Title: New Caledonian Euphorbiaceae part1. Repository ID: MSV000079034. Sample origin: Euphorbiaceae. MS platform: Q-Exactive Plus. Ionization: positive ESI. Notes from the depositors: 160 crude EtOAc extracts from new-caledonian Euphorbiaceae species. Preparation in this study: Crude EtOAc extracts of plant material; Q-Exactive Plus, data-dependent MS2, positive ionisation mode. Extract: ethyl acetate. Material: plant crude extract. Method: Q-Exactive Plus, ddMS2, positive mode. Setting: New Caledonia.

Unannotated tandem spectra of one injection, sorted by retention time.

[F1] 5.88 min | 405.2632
strong (>30%): 63.9308 67.0547 69.0340 79.0546 81.0703 93.0702 95.0858 105.0700 107.0857 119.0854 121.1012 131.0856 133.1010 135.1167 145.1010 147.1166 159.1166 173.1322

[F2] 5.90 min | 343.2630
strong (>30%): 69.0704 81.0703 93.0702 95.0858 105.0701 107.0857 119.0855 131.0854 145.1010 159.1166 173.1324 187.1479 343.2625
medium (5-30%): 67.0548 117.0700 121.1012 133.1011 157.1010

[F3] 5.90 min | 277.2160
strong (>30%): 79.0546 81.0702 93.0701 95.0857 107.0856 121.1011 135.1165 149.1322
medium (5-30%): 67.0547 69.0703 83.0859 91.0543 105.0700 109.1013 119.0855 133.1008 147.1164 277.2153

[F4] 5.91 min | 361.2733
strong (>30%): 67.0546 79.0544 81.0703 83.0493 85.0650 93.0701 95.0856 105.0698 107.0856 109.1013 119.0856 121.1011 131.0853 133.1007 135.1167 145.1010 149.1318 159.1164

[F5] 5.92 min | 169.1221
strong (>30%): 67.0547 81.0702
medium (5-30%): 55.0549 57.0705 69.0704 71.0496 79.0546 81.0339 83.0495 83.0858 95.0493 95.0857 99.0442 109.0648 109.1012 123.1167
weak (<5%): 71.0860 105.0700

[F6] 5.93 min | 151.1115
strong (>30%): 69.0704 81.0339 81.0702 95.0494 151.1115
medium (5-30%): 53.0392 67.0547 79.0546 83.0495 91.0544 93.0701 105.0700 107.0856 109.0648 123.1167 133.1010
weak (<5%): 55.0185 109.1012

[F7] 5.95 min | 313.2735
strong (>30%): 57.0342 57.0706 71.0861 85.1016 95.0859
medium (5-30%): 55.0549 67.0548 69.0705 81.0703 83.0860 89.0600 97.1016 103.0755 109.1014 123.1169 313.2729
weak (<5%): 111.1173 257.2467

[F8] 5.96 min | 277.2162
strong (>30%): 67.0549 69.0705 79.0548 81.0340 81.0704 91.0546 93.0703 95.0496 95.0859 105.0702 107.0858 109.1014 121.1014 133.1011 135.1170 151.1117 277.2163
medium (5-30%): 55.0549

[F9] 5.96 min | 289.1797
strong (>30%): 121.0649
medium (5-30%): 55.0186 64.0110 67.0549 69.0705 79.0548 81.0340 81.0704 91.0545 93.0703 95.0496 103.0546 151.1114 173.0966 243.0908 243.1742 289.1801
weak (<5%): 122.0684

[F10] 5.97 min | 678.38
strong (>30%): 515.3192 516.3223 678.3748
medium (5-30%): 347.0951
weak (<5%): 517.3270

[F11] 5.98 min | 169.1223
strong (>30%): 67.0548 69.0705 81.0703
medium (5-30%): 55.0549 57.0706 71.0497 79.0548 81.0340 83.0496 83.0859 95.0495 95.0859 99.0443 109.0650 109.1013 117.9596 123.1169
weak (<5%): 71.0861

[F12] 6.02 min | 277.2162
strong (>30%): 79.0547 81.0703 93.0702 107.0857 121.1013 135.1167
medium (5-30%): 55.0549 64.0133 67.0548 69.0704 83.0860 91.0546 95.0858 105.0702 109.1014 133.1010 149.1324 277.2161

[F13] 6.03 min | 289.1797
strong (>30%): 121.0648
medium (5-30%): 69.0704 81.0339 81.0702 91.0545 93.0702 95.0494 103.0542 131.0853 145.0645 159.0803 169.1008 173.0958 201.0905 211.0050 243.1738 271.1685 289.1796

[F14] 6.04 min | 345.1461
strong (>30%): 195.0326 213.0434
medium (5-30%): 56.9655 177.0222 182.9946
weak (<5%): 69.0705 81.0698 95.0857 97.0057 105.0702 109.1012 146.1047 156.9792 213.0043 222.8803 225.0783 243.0921 261.1002

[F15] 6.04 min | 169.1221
strong (>30%): 67.0548 81.0704 123.1169
medium (5-30%): 55.0550 69.0705 81.0340 83.0860 95.0495 95.0859 99.0442 109.0650 109.1014 151.1117 169.1222
weak (<5%): 57.0706 71.0497 79.0546 83.0495

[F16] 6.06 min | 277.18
strong (>30%): 79.0548 81.0704 93.0703 107.0859 121.1014 135.1169 137.0598
medium (5-30%): 55.0549 67.0549 69.0705 83.0860 91.0546 95.0860 109.1014 119.0857 133.1013 147.1169 149.1325

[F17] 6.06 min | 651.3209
strong (>30%): 195.0329 213.0434
medium (5-30%): 56.9655 177.0220 243.0903 261.1011
weak (<5%): 177.0541 196.0359 218.0489 225.0799 231.0541 301.1475 363.1496

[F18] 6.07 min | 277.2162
strong (>30%): 79.0547 81.0703 93.0702 95.0859 107.0858 121.1013 135.1167 137.0596 149.1324
medium (5-30%): 55.0549 67.0549 69.0704 83.0859 109.1013 119.0856 133.1012 147.1167 277.2159

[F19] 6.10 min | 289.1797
strong (>30%): 121.0650
medium (5-30%): 69.0704 79.0549 81.0339 81.0704 91.0547 93.0703 95.0494 95.0858 105.0701 119.0857 121.1014 159.0805 173.0959 211.0052 243.1741 271.1688 289.1794

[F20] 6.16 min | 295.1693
strong (>30%): 69.0703 95.0859 107.0856 155.0855 169.1010 183.1167 197.0956 197.1319 207.1167 209.0958 210.1037 211.1115 225.1269 237.1275 247.1113 267.1739 277.1584 295.1696

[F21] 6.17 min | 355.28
strong (>30%): 57.0704 67.0548 69.0703 79.0546 81.0703 83.0859 93.0704 95.0858 107.0857 109.1013 121.1013 123.1171 135.1168 308.9000
medium (5-30%): 97.1015 119.0854 133.1011 147.1164

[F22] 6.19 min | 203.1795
strong (>30%): 95.0858 107.0857 109.1014 147.1166 203.1793
medium (5-30%): 69.0704 79.0545 81.0704 84.9601 93.0703 105.0700 119.0855 121.1013 123.1167 133.1011 161.1322 175.1480
weak (<5%): 91.0543

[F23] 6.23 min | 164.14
strong (>30%): 113.9638 164.1432
medium (5-30%): 72.9376 90.9480 131.9742
weak (<5%): 64.0285 99.9484 100.0247 107.0858 115.9432 133.9535 135.1039 140.9844

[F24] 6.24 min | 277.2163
strong (>30%): 79.0547 81.0704 93.0703 107.0858 121.1014 135.1169
medium (5-30%): 55.0549 67.0548 69.0705 83.0860 95.0859 105.0702 109.1015 119.0857 133.1013 147.1167 149.1324 277.2161

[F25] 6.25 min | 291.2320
strong (>30%): 67.0549 79.0548 81.0704 93.0703 95.0859 107.0859 121.1014 135.1169 149.1325
medium (5-30%): 55.0549 69.0705 91.0547 105.0702 109.1014 119.0858 133.1012 147.1169 161.1322

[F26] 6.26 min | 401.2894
strong (>30%): 57.0706 71.0861 81.0704 83.0860 85.1017 95.0859 97.0288 109.1016 283.2629
medium (5-30%): 55.0549 67.0549 69.0704 97.1015 99.0444 109.0286 123.1172 127.0389 233.1151

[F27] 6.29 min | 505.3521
strong (>30%): 67.0548 109.1014 119.0857 133.1011 147.1169 259.2052
medium (5-30%): 64.0290 79.0548 81.0703 93.0704 95.0858 105.0702 107.0858 121.1012 125.0962 135.1166 159.1167 161.1321

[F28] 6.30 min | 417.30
strong (>30%): 81.0703 95.0858 123.0805
medium (5-30%): 55.0548 67.0549 79.0547 93.0702 97.0651 99.0808 105.0702 107.0858 119.0854 121.1012 133.1012 135.1167 147.1168 149.1322 259.2061

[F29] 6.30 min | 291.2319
strong (>30%): 67.0548 79.0547 81.0703 93.0702 95.0858 107.0857 121.1012 135.1168 149.1322
medium (5-30%): 55.0549 69.0704 83.0859 105.0701 109.1014 119.0856 133.1012 147.1167 163.1481

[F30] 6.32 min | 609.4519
strong (>30%): 67.0547 69.0704 79.0547 81.0703 93.0702 95.0858 107.0859 109.1013 119.0856 121.1013 133.1010 145.1013 159.1168 169.1010 171.1165 183.1162 197.1323 211.1480

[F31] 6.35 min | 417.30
strong (>30%): 81.0703 95.0858 123.0804
medium (5-30%): 67.0549 79.0547 93.0702 99.0808 105.0701 107.0857 109.1012 119.0857 121.1013 133.1013 135.1166 147.1168 149.1322 161.1326 259.2057

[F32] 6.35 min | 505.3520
strong (>30%): 67.0548 81.0703 93.0702 109.1013 119.0854 133.1011 147.1166 259.2050
medium (5-30%): 79.0548 95.0858 97.1014 105.0701 107.0857 121.1013 135.1166 145.1010 159.1168 161.1323

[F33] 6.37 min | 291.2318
strong (>30%): 67.0547 79.0546 81.0703 93.0701 95.0858 107.0856 109.1012 119.0855 121.1012 135.1167 149.1321
medium (5-30%): 55.0548 69.0704 83.0860 91.0545 105.0701 133.1016 147.1169

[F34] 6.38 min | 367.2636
strong (>30%): 67.0548 69.0704 81.0702 93.0703 95.0494 95.0858 105.0700 107.0858 109.1016 119.0856 121.1013 131.0855 133.1013 143.0851 145.1011 157.1009 159.1167 161.0957

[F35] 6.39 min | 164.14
strong (>30%): 113.9638 164.1432
medium (5-30%): 72.9376 90.9481 131.9742
weak (<5%): 81.0703 93.0703 95.0492 99.9480 100.0245 107.0855 115.9430 133.9536 154.9899

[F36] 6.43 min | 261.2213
strong (>30%): 67.0548 79.0547 81.0703 93.0702 95.0858 107.0857 109.1014 119.0857 121.1013 133.1011 135.1167 149.1324 161.1323 163.1480 175.1479 243.2105 261.2210
medium (5-30%): 69.0704

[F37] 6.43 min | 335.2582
strong (>30%): 57.0341 67.0548 79.0547 81.0703 93.0702 95.0859 107.0857 109.1013 121.1013 135.1168
medium (5-30%): 55.0549 69.0705 119.0857 123.1169 133.1010 149.1324 261.2206 335.2580

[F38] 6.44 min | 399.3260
strong (>30%): 81.0703 93.0702 95.0858 107.0858 109.1013 119.0854 121.1012 133.1013 135.1166 147.1168 149.1323 161.1324 191.1794
medium (5-30%): 69.0703 123.1170 163.1480 177.1270 203.1788

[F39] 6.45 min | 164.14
strong (>30%): 113.9638 164.1431
medium (5-30%): 72.9376 90.9480 131.9742
weak (<5%): 63.9805 81.0703 89.9402 93.0702 95.0857 99.9484 100.0246 107.0857 115.9429 121.1011 133.9534 140.9841 154.9899

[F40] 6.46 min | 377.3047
strong (>30%): 55.0549 81.0703 83.0859 93.0702 95.0857 107.0856 121.1013 133.1012 135.1168 147.1164 149.1322 259.2050
medium (5-30%): 67.0547 79.0546 102.0552 105.0701 119.0856 161.1323

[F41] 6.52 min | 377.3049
strong (>30%): 55.0549 81.0703 83.0859 93.0702 95.0858 107.0856 121.1011 133.1009 135.1166 147.1166 149.1322
medium (5-30%): 67.0548 79.0546 99.0807 119.0855 161.1321 259.2053 277.2160

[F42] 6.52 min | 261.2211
strong (>30%): 67.0547 79.0546 81.0703 93.0702 95.0858 107.0856 109.1013 121.1012 135.1167 149.1322 163.1479 243.2104 261.2208
medium (5-30%): 119.0855 133.1011 145.1009 147.1166 161.1322

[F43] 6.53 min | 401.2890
strong (>30%): 57.0706 71.0861 81.0704 83.0860 85.1016 95.0859 109.1014 329.1565
medium (5-30%): 67.0549 69.0341 69.0705 81.0340 85.0288 97.0287 97.1015 123.1170 127.0393 283.2630

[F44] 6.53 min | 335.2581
strong (>30%): 67.0549 81.0704 93.0703 95.0859 107.0858 109.1014 121.1014 135.1169
medium (5-30%): 57.0342 69.0705 79.0547 105.0702 123.1170 133.1013 149.1325 161.1324 261.2212 335.2585

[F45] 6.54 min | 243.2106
strong (>30%): 147.1167 161.1323 173.1323 243.2105
medium (5-30%): 67.0548 81.0703 91.0546 95.0858 105.0701 109.1014 119.0856 121.1013 131.0855 133.1011 135.1167 145.1010 159.1167 187.1479

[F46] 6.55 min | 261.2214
strong (>30%): 67.0549 79.0547 81.0704 93.0703 95.0859 107.0858 109.1014 121.1013 135.1169 149.1324 163.1481 243.2107 261.2212
medium (5-30%): 119.0856 133.1012 145.1012 147.1168 161.1324

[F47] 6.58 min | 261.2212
strong (>30%): 67.0548 79.0547 81.0703 93.0702 95.0858 107.0857 109.1014 121.1013 133.1012 135.1167 149.1323 163.1479 243.2106 261.2210
medium (5-30%): 119.0856 145.1009 147.1166 159.1167

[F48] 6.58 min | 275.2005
strong (>30%): 81.0703 91.0545 93.0702 95.0859 105.0701 107.0857 119.0856 131.0854 133.1011 145.1010 147.1167 275.2004
medium (5-30%): 67.0547 69.0705 79.0546 121.1013 149.0960 159.1166

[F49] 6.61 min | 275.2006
strong (>30%): 67.0548 79.0547 81.0704 91.0546 93.0703 95.0859 105.0701 107.0858 119.0857 121.1013 133.1012 145.1011 147.1167 149.0960 275.2003
medium (5-30%): 131.0856 159.1168 163.1116

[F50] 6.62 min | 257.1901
strong (>30%): 145.1012 159.1168 239.1793 257.1899
medium (5-30%): 67.0548 81.0704 95.0860 119.0857 131.0856 133.1013 157.1012 169.1011 171.1167 173.0962 173.1323 183.1170 197.1323 213.1639

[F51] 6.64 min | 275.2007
strong (>30%): 81.0704 91.0546 93.0703 95.0859 105.0702 107.0858 119.0856 133.1012 145.1012 147.1167 149.0961 275.2003
medium (5-30%): 55.0549 67.0548 121.1012 131.0858 159.1171 163.1119

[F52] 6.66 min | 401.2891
strong (>30%): 57.0706 69.0341 71.0861 81.0339 81.0704 83.0860 85.0287 85.1016 95.0859 97.0287 109.1013 283.2628 311.2945
medium (5-30%): 67.0546 69.0705 109.0285 127.0389 312.2963

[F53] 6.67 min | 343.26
strong (>30%): 63.9261 67.0548 69.0705 81.0703 93.0702 95.0859 105.0701 107.0860 119.0856 131.0855 133.1013 145.1010 159.1168 173.1323 343.2620
medium (5-30%): 109.1015 147.1166 187.1484

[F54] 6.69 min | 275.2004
strong (>30%): 81.0702 91.0545 93.0702 95.0858 105.0701 107.0857 119.0855 133.1011 145.1008 147.1166 149.0960 275.2001
medium (5-30%): 55.0548 67.0548 69.0703 79.0547 121.1011 131.0853

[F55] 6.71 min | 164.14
strong (>30%): 113.9638 164.1432
medium (5-30%): 72.9376 90.9480 131.9741
weak (<5%): 71.9297 99.9482 107.0859 115.9433 135.1045 140.9842

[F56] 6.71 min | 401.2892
strong (>30%): 57.0705 71.0860 81.0702 85.1015 95.0858 97.0286 99.0443 109.1013
medium (5-30%): 67.0548 69.0340 69.0704 81.0339 83.0860 85.0288 97.1014 109.0286 127.0390 283.2633

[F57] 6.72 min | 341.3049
strong (>30%): 57.0706 71.0861 85.1016 95.0858
medium (5-30%): 55.0549 57.0342 67.0548 69.0704 81.0703 83.0860 89.0601 97.1015 109.1014 111.1168 123.1168 280.2629 298.2739 341.3054

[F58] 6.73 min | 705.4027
strong (>30%): 543.3507 705.4030
medium (5-30%): 544.3539
weak (<5%): 347.0952

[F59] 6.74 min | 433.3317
strong (>30%): 67.0549 69.0705 79.0547 81.0704 93.0703 95.0859 97.1015 107.0858 119.0856 121.1013 133.1012 135.1169 145.1012 147.1169 149.1325 259.2058
medium (5-30%): 55.0549 105.0702

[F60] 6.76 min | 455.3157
strong (>30%): 107.0857 133.1011 135.1168 161.0960 179.1065
medium (5-30%): 81.0703 93.0702 95.0858 105.0699 109.1014 119.0856 121.0648 121.1013 123.1170 147.1166 149.1324 161.1321 277.2161

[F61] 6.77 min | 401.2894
strong (>30%): 57.0706 71.0861 81.0704 85.1016 95.0858 97.0287 99.0443 109.1013
medium (5-30%): 55.0549 67.0549 69.0704 83.0860 97.1015 109.0285 123.1168 127.0389 283.2623 311.2944

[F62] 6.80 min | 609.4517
strong (>30%): 67.0548 69.0704 81.0703 93.0702 95.0859 107.0858 109.1014 119.0856 121.1012 133.1011 145.1010 157.1009 159.1166 171.1167 183.1168 185.1321 197.1323 211.1480

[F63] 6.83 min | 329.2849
strong (>30%): 69.0705 81.0704 93.0371 93.0703 95.0859 107.0859 109.1014 119.0858 121.1015 123.1170 133.1013 135.1168 147.1168 159.1170 161.1320 163.1483 187.1485 189.1638

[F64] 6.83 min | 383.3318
strong (>30%): 81.0704 95.0860 109.1015 123.1171 137.1325
medium (5-30%): 67.0550 69.0706 81.0340 83.0860 93.0704 99.0444 107.0859 121.1014 135.1170 147.1167 149.1327 161.1326 187.1490

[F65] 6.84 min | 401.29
strong (>30%): 57.0705 71.0861 81.0341 81.0703 83.0860 85.1016 95.0858 97.0288 99.0443 109.0286 109.1013 127.0389
medium (5-30%): 67.0548 69.0340 69.0705 123.1167 283.2628 311.2943

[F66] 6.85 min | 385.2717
strong (>30%): 81.0703 95.0859 107.0855 109.1014 121.1013 353.2450
medium (5-30%): 67.0549 69.0704 83.0861 85.0653 93.0703 133.1014 135.1169 137.1325 147.1173 149.1331 161.1328 233.1516

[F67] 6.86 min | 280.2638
strong (>30%): 67.0548 69.0705 81.0704 83.0859 95.0859 97.1015 109.1013
medium (5-30%): 55.0550 57.0706 93.0702 107.0859 121.1012 123.1167 133.1011 135.1166 147.1170 245.2261 263.2372

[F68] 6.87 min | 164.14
strong (>30%): 113.9638 164.1432
medium (5-30%): 72.9376 90.9480 131.9742
weak (<5%): 81.0702 99.9486 107.0857 115.9432 133.9536 140.9840

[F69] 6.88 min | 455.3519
strong (>30%): 189.1633 207.1739 229.1582 233.1531 247.1687
medium (5-30%): 95.0857 107.0855 109.1012 119.0854 121.1011 133.1009 135.1167 163.1480 208.1772 215.1425 230.1619 231.1738 437.3408

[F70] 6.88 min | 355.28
strong (>30%): 67.0547 69.0704 81.0702 95.0857 109.1012 121.1012 355.2814
medium (5-30%): 55.0549 83.0858 93.0701 97.1012 107.0856 119.0855 123.1165 133.1009 147.1166 161.1321 308.8999

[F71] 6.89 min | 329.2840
strong (>30%): 69.0705 75.0266 81.0704 93.0370 93.0702 95.0859 105.0700 107.0856 109.1014 119.0857 121.1013 123.1169 133.1014 135.1169 147.1167 161.1323 175.1482 203.1789

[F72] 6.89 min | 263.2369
strong (>30%): 67.0548 81.0704 95.0859 109.1014
medium (5-30%): 57.0706 69.0704 79.0547 83.0860 93.0702 107.0858 121.1013 123.1168 133.1012 135.1169 147.1168 161.1325 245.2263 263.2365

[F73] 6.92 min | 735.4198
strong (>30%): 457.2316 735.4210
medium (5-30%): 441.2369 458.2352 513.2561 514.2656 679.3584
weak (<5%): 107.0853 122.0580 181.0712 237.0842 253.0801 370.1983 371.2073 442.2409 471.2136 499.2413 678.3470

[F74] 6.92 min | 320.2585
strong (>30%): 320.2587
medium (5-30%): 67.0550 79.0549 81.0704 93.0703 95.0859 107.0859 108.0812 121.1013 122.0969 135.1171 137.1202 302.2480
weak (<5%): 109.1015 119.0856 133.1013 136.1122 149.1327
